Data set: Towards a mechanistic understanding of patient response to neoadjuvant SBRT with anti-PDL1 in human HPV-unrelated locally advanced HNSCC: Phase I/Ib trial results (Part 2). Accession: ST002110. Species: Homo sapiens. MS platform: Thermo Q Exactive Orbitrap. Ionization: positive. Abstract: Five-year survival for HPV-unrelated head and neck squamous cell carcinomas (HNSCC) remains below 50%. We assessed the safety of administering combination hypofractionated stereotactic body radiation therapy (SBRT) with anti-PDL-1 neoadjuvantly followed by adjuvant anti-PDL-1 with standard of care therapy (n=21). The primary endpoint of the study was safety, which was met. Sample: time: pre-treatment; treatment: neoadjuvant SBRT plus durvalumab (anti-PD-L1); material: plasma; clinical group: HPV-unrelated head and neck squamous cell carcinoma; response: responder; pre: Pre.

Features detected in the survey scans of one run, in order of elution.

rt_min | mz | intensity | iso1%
3.81 | 151.950 | 1.8e5 | -
3.81 | 161.995 | 1.8e5 | -
3.81 | 297.146 | 1.6e5 | -
3.81 | 288.640 | 1.5e5 | -
3.81 | 204.011 | 1.5e5 | -
3.81 | 121.023 | 1.4e5 | -
3.81 | 186.000 | 1.3e5 | -
3.81 | 317.659 | 1.3e5 | -
3.81 | 131.023 | 1.3e5 | -
3.81 | 108.523 | 1.3e5 | -
3.81 | 96.515 | 1.2e5 | -
3.81 | 152.047 | 1.1e5 | -
3.81 | 320.848 | 7.7e4 | -
3.81 | 211.010 | 2.8e5 | -
3.81 | 167.986 | 2.3e5 | -
3.81 | 131.021 | 2.1e5 | -
3.81 | 243.002 | 2.0e5 | -
3.81 | 134.530 | 1.8e5 | -
3.81 | 432.763 | 1.6e5 | -
3.81 | 184.073 | 1.3e5 | -
3.81 | 214.014 | 1.1e5 | -
3.81 | 133.930 | 1.1e5 | -
3.81 | 227.969 | 9.9e4 | -
3.81 | 313.928 | 8.5e4 | -
3.81 | 433.766 | 8.2e4 | -
3.81 | 117.015 | 7.4e4 | -
3.82 | 525.374 | 4.1e5 | -
3.82 | 418.747 | 2.9e5 | 47
3.82 | 419.755 | 2.1e5 | 44
3.82 | 287.632 | 2.0e5 | -
3.82 | 121.958 | 2.0e5 | -
3.82 | 811.603 | 1.9e5 | -
3.82 | 420.764 | 1.9e5 | 73
3.82 | 343.285 | 1.8e5 | -
3.82 | 86.559 | 1.5e5 | -
3.82 | 94.005 | 1.4e5 | -
3.82 | 296.647 | 1.3e5 | -
3.82 | 105.009 | 1.0e5 | -
3.82 | 413.779 | 1.0e5 | -
3.82 | 145.954 | 9.0e4 | -
3.82 | 125.954 | 7.9e4 | -
3.82 | 192.022 | 3.8e5 | -
3.82 | 237.019 | 3.6e5 | -
3.82 | 224.987 | 3.5e5 | -
3.82 | 100.956 | 2.6e5 | -
3.82 | 401.264 | 2.2e5 | 67
3.82 | 118.028 | 2.1e5 | -
3.82 | 400.265 | 1.9e5 | -
3.82 | 408.246 | 1.6e5 | -
3.82 | 788.612 | 1.5e5 | -
3.82 | 216.986 | 1.4e5 | -
3.82 | 125.964 | 1.3e5 | -
3.82 | 153.948 | 1.3e5 | -
3.82 | 117.024 | 1.1e5 | -
3.82 | 99.531 | 1.1e5 | -
3.82 | 150.988 | 1.0e5 | -
3.82 | 230.005 | 9.8e4 | -
3.82 | 106.952 | 9.7e4 | -
3.82 | 239.117 | 9.7e4 | -
3.82 | 151.005 | 9.2e4 | -
3.82 | 430.747 | 9.2e4 | -
3.82 | 813.683 | 8.6e4 | -
3.82 | 546.354 | 8.0e4 | -
3.82 | 187.984 | 7.9e4 | -
3.83 | 185.007 | 3.6e5 | -
3.83 | 133.993 | 3.5e5 | -
3.83 | 149.953 | 3.2e5 | -
3.83 | 182.962 | 2.3e5 | -
3.83 | 478.329 | 1.2e5 | -
3.83 | 179.990 | 1.1e5 | -
3.83 | 113.518 | 2.9e5 | -
3.83 | 311.661 | 1.8e5 | -
3.83 | 173.030 | 1.7e5 | -
3.83 | 87.509 | 1.3e5 | -
3.83 | 123.955 | 1.2e5 | -
3.83 | 187.007 | 1.2e5 | -
3.83 | 297.646 | 1.1e5 | -
3.83 | 132.537 | 9.5e4 | -
3.83 | 108.524 | 9.4e4 | -
3.83 | 343.852 | 8.8e4 | -
3.84 | 69.993 | 2.8e5 | -
3.84 | 407.755 | 1.7e5 | -
3.84 | 145.980 | 2.5e5 | -
3.84 | 137.964 | 9.2e4 | -
3.84 | 207.501 | 9.2e4 | -
3.85 | 132.032 | 3.0e5 | -
3.85 | 159.989 | 1.7e5 | -
3.85 | 125.964 | 1.2e5 | -
3.85 | 92.037 | 8.5e4 | -
3.85 | 284.910 | 3.5e5 | -
3.85 | 178.949 | 3.5e5 | -
3.85 | 186.986 | 3.0e5 | -
3.85 | 70.492 | 2.8e5 | -
3.85 | 99.959 | 2.8e5 | -
3.85 | 92.503 | 2.2e5 | -
3.85 | 225.986 | 1.3e5 | -
3.85 | 334.911 | 1.1e5 | -
3.86 | 95.060 | 1.6e5 | -
3.86 | 132.055 | 1.3e5 | -
3.86 | 112.522 | 1.2e5 | -
3.86 | 88.503 | 5.5e4 | -
3.87 | 286.906 | 1.5e5 | -
3.87 | 349.007 | 1.5e5 | -
3.87 | 214.982 | 1.2e5 | -
3.87 | 153.138 | 1.1e5 | -
3.87 | 254.915 | 1.0e5 | -
3.87 | 324.882 | 9.7e4 | -
3.87 | 327.932 | 7.9e4 | -
3.87 | 79.498 | 2.8e5 | -
3.87 | 202.010 | 1.3e5 | -
3.87 | 70.991 | 1.2e5 | -
3.87 | 224.992 | 1.1e5 | -
3.87 | 92.006 | 7.0e4 | -
3.88 | 81.045 | 2.7e5 | -
3.88 | 325.937 | 1.6e5 | -
3.88 | 134.928 | 1.2e5 | -
3.88 | 98.016 | 1.0e5 | -
3.88 | 233.138 | 9.9e4 | -
3.88 | 193.006 | 5.3e4 | -
3.88 | 285.908 | 4.1e5 | -
3.88 | 188.978 | 2.8e5 | -
3.88 | 194.096 | 1.9e5 | -
3.88 | 118.527 | 1.8e5 | -
3.88 | 125.964 | 1.4e5 | -
3.88 | 152.047 | 8.7e4 | -
3.88 | 101.011 | 5.9e4 | -
3.89 | 202.973 | 2.5e5 | -
3.89 | 183.985 | 2.1e5 | -
3.89 | 121.023 | 1.5e5 | -
3.89 | 103.050 | 8.9e4 | -
3.89 | 89.001 | 8.7e4 | -
3.89 | 209.024 | 7.9e4 | -
3.89 | 183.981 | 7.5e4 | -
3.89 | 249.913 | 7.3e4 | -
3.90 | 114.518 | 1.4e5 | -
3.90 | 129.536 | 3.1e5 | -
3.90 | 244.997 | 1.2e5 | -
3.91 | 104.030 | 1.0e5 | -
3.91 | 195.087 | 9.3e4 | -
3.92 | 241.001 | 2.8e5 | -
3.92 | 150.988 | 9.1e4 | -
3.92 | 72.937 | 4.0e5 | -
3.92 | 190.967 | 2.3e5 | -
3.92 | 313.852 | 2.1e5 | -
3.92 | 113.518 | 2.0e5 | -
3.92 | 254.915 | 1.6e5 | -
3.92 | 67.996 | 1.4e5 | -
3.92 | 317.889 | 1.3e5 | -
3.92 | 100.967 | 1.2e5 | -
3.92 | 119.514 | 1.1e5 | -
3.92 | 270.886 | 9.5e4 | -
3.92 | 258.886 | 8.6e4 | -
3.92 | 198.007 | 7.4e4 | -
3.92 | 281.913 | 7.3e4 | -
3.93 | 212.986 | 4.0e5 | -
3.93 | 287.979 | 3.8e5 | -
3.93 | 81.520 | 3.5e5 | -
3.93 | 241.883 | 3.5e5 | -
3.93 | 133.927 | 3.4e5 | -
3.93 | 147.970 | 3.4e5 | -
3.93 | 102.128 | 3.1e5 | -
3.93 | 197.037 | 2.9e5 | -
3.93 | 330.915 | 2.9e5 | -
3.93 | 142.991 | 2.6e5 | -
3.93 | 143.959 | 2.3e5 | -
3.93 | 311.855 | 2.3e5 | -
3.93 | 184.017 | 1.8e5 | -
3.93 | 323.882 | 1.6e5 | -
3.93 | 290.886 | 1.6e5 | -
3.93 | 313.928 | 1.6e5 | -
3.93 | 132.957 | 1.6e5 | -
3.93 | 316.891 | 1.5e5 | -
3.93 | 137.037 | 1.4e5 | -
3.93 | 341.853 | 1.3e5 | -
3.93 | 242.022 | 1.3e5 | -
3.93 | 339.855 | 1.2e5 | -
3.93 | 298.828 | 1.2e5 | -
3.93 | 89.002 | 1.2e5 | -
3.93 | 125.956 | 1.1e5 | -
3.93 | 300.826 | 1.0e5 | -
3.93 | 145.954 | 1.0e5 | -
3.93 | 231.993 | 1.0e5 | -
3.93 | 341.923 | 1.0e5 | -
3.93 | 275.937 | 9.6e4 | -
3.93 | 336.909 | 9.2e4 | -
3.93 | 137.964 | 8.9e4 | -
3.93 | 243.999 | 8.8e4 | -
3.93 | 129.934 | 8.5e4 | -
3.93 | 342.853 | 8.1e4 | -
3.93 | 344.851 | 8.1e4 | -
3.93 | 140.011 | 8.0e4 | -
3.93 | 313.907 | 7.0e4 | -
3.93 | 222.016 | 3.6e5 | -
3.93 | 139.963 | 3.1e5 | -
3.93 | 119.025 | 3.0e5 | -
3.93 | 175.492 | 2.7e5 | -
3.93 | 168.484 | 2.6e5 | -
3.93 | 193.504 | 2.5e5 | -
3.93 | 322.883 | 2.1e5 | -
3.93 | 167.982 | 1.9e5 | -
3.93 | 101.509 | 1.6e5 | -
3.93 | 486.960 | 1.6e5 | -
3.93 | 151.996 | 1.3e5 | -
3.93 | 165.007 | 1.1e5 | -
3.93 | 302.824 | 1.1e5 | -
3.93 | 120.015 | 9.4e4 | -
3.93 | 119.089 | 6.2e4 | -
3.93 | 69.495 | 6.1e4 | -
3.94 | 131.035 | 3.9e5 | -
3.94 | 129.536 | 2.9e5 | -
3.94 | 133.033 | 2.7e5 | -
3.94 | 95.973 | 1.2e5 | -
3.94 | 228.013 | 1.1e5 | -
3.94 | 343.851 | 9.1e4 | -
3.95 | 310.854 | 3.3e5 | -
3.95 | 129.959 | 3.1e5 | -
3.95 | 119.523 | 2.4e5 | -
3.95 | 277.859 | 1.6e5 | -
3.95 | 147.984 | 1.3e5 | -
3.95 | 102.066 | 1.2e5 | -
3.95 | 105.954 | 1.0e5 | -
3.95 | 303.900 | 7.3e4 | -
3.95 | 153.998 | 3.2e5 | -
3.95 | 90.005 | 2.5e5 | -
3.95 | 375.878 | 1.6e5 | -
3.95 | 112.956 | 1.5e5 | -
3.95 | 108.015 | 1.2e5 | -
3.95 | 100.932 | 1.0e5 | -
3.95 | 124.977 | 8.3e4 | -
3.95 | 113.071 | 8.0e4 | -
3.96 | 146.989 | 7.4e4 | -
3.96 | 108.523 | 6.8e4 | -
3.96 | 133.063 | 6.0e4 | -
3.96 | 138.495 | 5.9e4 | -
3.97 | 320.884 | 3.9e5 | -
3.97 | 98.016 | 2.9e5 | -
3.97 | 329.918 | 1.8e5 | -
3.97 | 169.006 | 1.6e5 | -
3.97 | 166.999 | 1.5e5 | -
3.97 | 99.514 | 1.5e5 | -
3.97 | 285.893 | 1.3e5 | -
3.97 | 170.981 | 1.3e5 | -
3.97 | 87.509 | 8.0e4 | -
3.97 | 209.025 | 7.5e4 | -
3.97 | 164.995 | 6.4e4 | -
3.97 | 99.010 | 3.7e5 | -
3.97 | 105.520 | 2.1e5 | -
3.97 | 312.854 | 1.5e5 | -
3.97 | 178.026 | 1.3e5 | -
3.97 | 212.011 | 9.7e4 | -
3.97 | 170.977 | 9.2e4 | -
3.97 | 78.500 | 9.1e4 | -
3.97 | 119.957 | 8.1e4 | -
3.97 | 92.006 | 7.1e4 | -
3.97 | 189.489 | 7.1e4 | -
3.97 | 171.964 | 6.8e4 | -
3.98 | 89.002 | 1.1e5 | -
3.98 | 197.001 | 2.3e5 | -
3.98 | 159.986 | 1.7e5 | -
3.98 | 327.918 | 1.5e5 | -
3.98 | 142.959 | 1.5e5 | -
3.98 | 107.517 | 1.5e5 | -
3.98 | 73.532 | 9.8e4 | -
3.98 | 289.888 | 9.1e4 | -
3.98 | 395.795 | 7.7e4 | -
3.98 | 115.527 | 6.7e4 | -
3.98 | 227.015 | 6.1e4 | -
3.99 | 234.956 | 2.2e5 | -
3.99 | 161.494 | 2.1e5 | -
3.99 | 247.943 | 1.6e5 | -
3.99 | 109.989 | 1.3e5 | -
3.99 | 202.016 | 7.9e4 | -
3.99 | 292.867 | 6.5e4 | -
3.99 | 326.919 | 2.6e5 | -
3.99 | 125.972 | 2.3e5 | -
3.99 | 140.961 | 2.0e5 | -
3.99 | 296.860 | 1.4e5 | -
3.99 | 88.112 | 1.2e5 | -
3.99 | 77.001 | 1.0e5 | -
3.99 | 129.951 | 1.0e5 | -
3.99 | 284.833 | 9.4e4 | -
3.99 | 286.891 | 8.6e4 | -
4.00 | 304.891 | 4.0e5 | -
4.00 | 196.993 | 2.1e5 | -
4.00 | 142.962 | 1.7e5 | -
4.00 | 105.091 | 1.6e5 | -
4.00 | 184.933 | 1.3e5 | -
4.00 | 165.994 | 1.2e5 | -
4.00 | 69.495 | 1.0e5 | -
4.00 | 306.891 | 8.8e4 | -
4.00 | 132.102 | 7.8e4 | -
4.00 | 109.924 | 5.3e4 | -
4.00 | 72.937 | 3.5e5 | -
4.00 | 193.989 | 1.6e5 | -
4.00 | 181.993 | 1.5e5 | -
4.00 | 141.951 | 1.1e5 | -
4.01 | 201.991 | 2.1e5 | -
4.01 | 127.972 | 1.2e5 | -
4.01 | 197.013 | 9.1e4 | -
4.01 | 280.932 | 6.1e4 | -
4.01 | 211.003 | 6.1e4 | -
4.01 | 135.992 | 3.6e5 | -
4.01 | 299.912 | 3.2e5 | -
4.01 | 126.955 | 2.8e5 | -
4.01 | 87.004 | 2.6e5 | -
4.01 | 166.004 | 2.4e5 | -
4.01 | 100.014 | 1.8e5 | -
4.01 | 276.896 | 1.7e5 | -
4.01 | 117.024 | 1.5e5 | -
4.01 | 96.515 | 1.3e5 | -
4.01 | 202.509 | 1.1e5 | -
4.01 | 325.860 | 1.0e5 | -
4.01 | 307.889 | 8.1e4 | -
4.01 | 184.485 | 8.1e4 | -
4.01 | 124.041 | 7.8e4 | -
4.01 | 252.936 | 7.6e4 | -
4.01 | 179.506 | 7.6e4 | -
4.01 | 334.912 | 6.8e4 | -
4.01 | 169.484 | 6.1e4 | -
4.01 | 302.896 | 5.4e4 | -
4.01 | 176.996 | 5.3e4 | -
4.02 | 125.529 | 4.0e5 | -
4.02 | 138.480 | 2.6e5 | -
4.02 | 103.955 | 1.9e5 | -
4.02 | 169.002 | 1.7e5 | -
4.02 | 166.476 | 1.6e5 | -
4.02 | 267.901 | 1.6e5 | -
4.02 | 121.035 | 8.1e4 | -
4.02 | 170.469 | 8.1e4 | -
4.02 | 172.996 | 7.6e4 | -
4.02 | 150.988 | 7.5e4 | -
4.02 | 536.164 | 6.3e4 | -
4.02 | 254.067 | 6.6e4 | -
4.02 | 92.037 | 6.1e4 | -
4.02 | 283.263 | 5.8e4 | -
4.03 | 89.009 | 3.6e5 | -
4.04 | 117.028 | 3.3e5 | -
4.04 | 235.973 | 1.1e5 | -
4.04 | 188.511 | 1.2e5 | -
4.04 | 326.937 | 1.2e5 | -
4.04 | 332.910 | 9.9e4 | -
4.05 | 125.964 | 2.4e5 | -
4.05 | 217.954 | 1.5e5 | -
4.05 | 295.896 | 1.4e5 | -
4.05 | 193.999 | 1.3e5 | -
4.05 | 170.985 | 1.1e5 | -
4.05 | 113.007 | 9.7e4 | -
4.05 | 172.990 | 8.0e4 | -
4.05 | 250.075 | 6.8e4 | -
4.05 | 266.122 | 5.1e4 | -
4.05 | 194.096 | 5.0e4 | -
4.05 | 114.518 | 4.6e4 | -
4.05 | 104.070 | 4.2e4 | -
4.05 | 85.076 | 1.1e5 | -
4.05 | 181.996 | 9.4e4 | -
4.05 | 297.861 | 6.8e4 | -
4.05 | 347.012 | 5.6e4 | -
4.05 | 81.053 | 5.4e4 | -
4.05 | 208.028 | 5.2e4 | -
4.05 | 614.776 | 4.7e4 | -
4.06 | 72.937 | 2.2e5 | -
4.06 | 120.025 | 9.2e4 | -
4.06 | 243.038 | 7.4e4 | -
4.06 | 251.928 | 7.1e4 | -
4.06 | 240.039 | 6.7e4 | -
4.06 | 108.523 | 4.4e4 | -
4.06 | 222.080 | 4.0e4 | -
4.07 | 124.041 | 5.7e4 | -
4.07 | 149.966 | 9.9e4 | -
4.07 | 167.991 | 9.5e4 | -
4.07 | 186.930 | 6.3e4 | -
4.07 | 176.927 | 5.9e4 | -
4.08 | 96.961 | 3.5e5 | -
4.08 | 156.966 | 2.4e5 | -
4.08 | 184.961 | 1.2e5 | -
4.08 | 217.998 | 1.1e5 | -
4.08 | 129.954 | 8.9e4 | -
4.08 | 193.006 | 4.8e4 | -
4.08 | 197.992 | 4.1e5 | -
4.08 | 224.076 | 3.9e5 | -
4.08 | 183.985 | 2.6e5 | -
4.08 | 204.024 | 2.3e5 | -
4.08 | 191.992 | 1.4e5 | -
4.08 | 191.956 | 1.3e5 | -
4.08 | 192.990 | 1.2e5 | -
4.08 | 228.986 | 1.0e5 | -
4.08 | 220.040 | 8.8e4 | -
4.08 | 159.962 | 8.3e4 | -
4.08 | 117.934 | 7.6e4 | -
4.08 | 121.023 | 6.4e4 | -
4.08 | 241.998 | 6.2e4 | -
4.08 | 118.527 | 6.0e4 | -
4.08 | 184.933 | 5.9e4 | -
4.08 | 191.978 | 5.7e4 | -
4.08 | 334.911 | 4.9e4 | -
4.08 | 316.891 | 4.0e4 | -
4.09 | 155.974 | 1.8e5 | -
4.09 | 219.019 | 5.5e4 | -
4.09 | 108.015 | 5.3e4 | -
4.09 | 217.985 | 4.4e4 | -
